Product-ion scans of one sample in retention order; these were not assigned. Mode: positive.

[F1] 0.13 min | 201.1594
75.055: 10
98.975: 100
99.980: 28
100.957: 9
115.978: 13
117.101: 13
118.942: 15
118.956: 13
140.001: 11
141.005: 54
158.994: 15
159.969: 65
183.102: 16
201.161: 42

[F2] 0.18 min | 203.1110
82.999: 100
101.009: 46
101.951: 29
128.950: 15
143.047: 5
143.058: 31
161.090: 46

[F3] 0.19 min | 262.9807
82.998: 12
101.006: 18
101.951: 16
104.991: 44
128.951: 10
143.058: 25
162.005: 7
203.079: 41
203.109: 22
262.982: 100

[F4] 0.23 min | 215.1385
69.960: 7
71.942: 6
98.974: 7
112.922: 12
113.951: 100
128.063: 4
131.076: 7
131.960: 14
154.930: 13
154.977: 91
155.997: 4
173.131: 15
174.008: 11
196.940: 4

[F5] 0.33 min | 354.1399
59.049: 7
131.028: 100
171.058: 2
189.067: 10
247.107: 33
265.117: 4
319.079: 1
337.098: 11
337.146: 2

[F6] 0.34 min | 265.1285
59.049: 27
117.086: 8
127.065: 26
131.028: 100
139.067: 22
175.119: 3
189.071: 3
207.077: 6
230.097: 5
247.105: 24

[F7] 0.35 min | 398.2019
105.031: 17
115.040: 64
131.033: 100
189.080: 22
247.131: 26
316.151: 69
316.174: 87
320.132: 29
321.118: 44
326.198: 86
338.140: 34
363.141: 46
363.175: 23
381.143: 32

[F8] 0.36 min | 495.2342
104.993: 38
128.954: 40
167.006: 39
186.992: 42
262.980: 91
268.998: 80
279.075: 23
292.958: 21
330.975: 44
331.016: 86
344.985: 100
412.973: 55
413.275: 42
423.248: 40

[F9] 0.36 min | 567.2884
186.997: 35
259.089: 30
268.994: 100
321.054: 19
331.077: 76
344.991: 24
402.936: 30
403.056: 27
418.996: 27
485.006: 18
485.053: 21
499.047: 17
507.263: 23
515.011: 20

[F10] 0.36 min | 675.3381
186.999: 60
264.985: 85
269.002: 65
344.983: 45
346.977: 52
347.138: 30
347.188: 30
433.004: 59
473.098: 35
510.999: 100
533.047: 28
592.993: 29
615.003: 50
615.204: 30

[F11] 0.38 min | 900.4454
104.996: 5
269.007: 13
408.175: 11
432.996: 18
433.203: 68
515.007: 24
623.263: 13
649.284: 34
649.313: 26
763.350: 15
840.241: 15
869.957: 16
870.456: 16
900.451: 100

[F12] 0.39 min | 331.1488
98.984: 3
104.991: 4
149.025: 3
164.925: 2
166.919: 3
167.008: 3
197.115: 14
210.992: 2
248.967: 5
248.995: 3
262.979: 8
271.116: 100
286.998: 2
331.151: 27

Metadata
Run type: standard
Method: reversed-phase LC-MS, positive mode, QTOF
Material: lipid standards
Data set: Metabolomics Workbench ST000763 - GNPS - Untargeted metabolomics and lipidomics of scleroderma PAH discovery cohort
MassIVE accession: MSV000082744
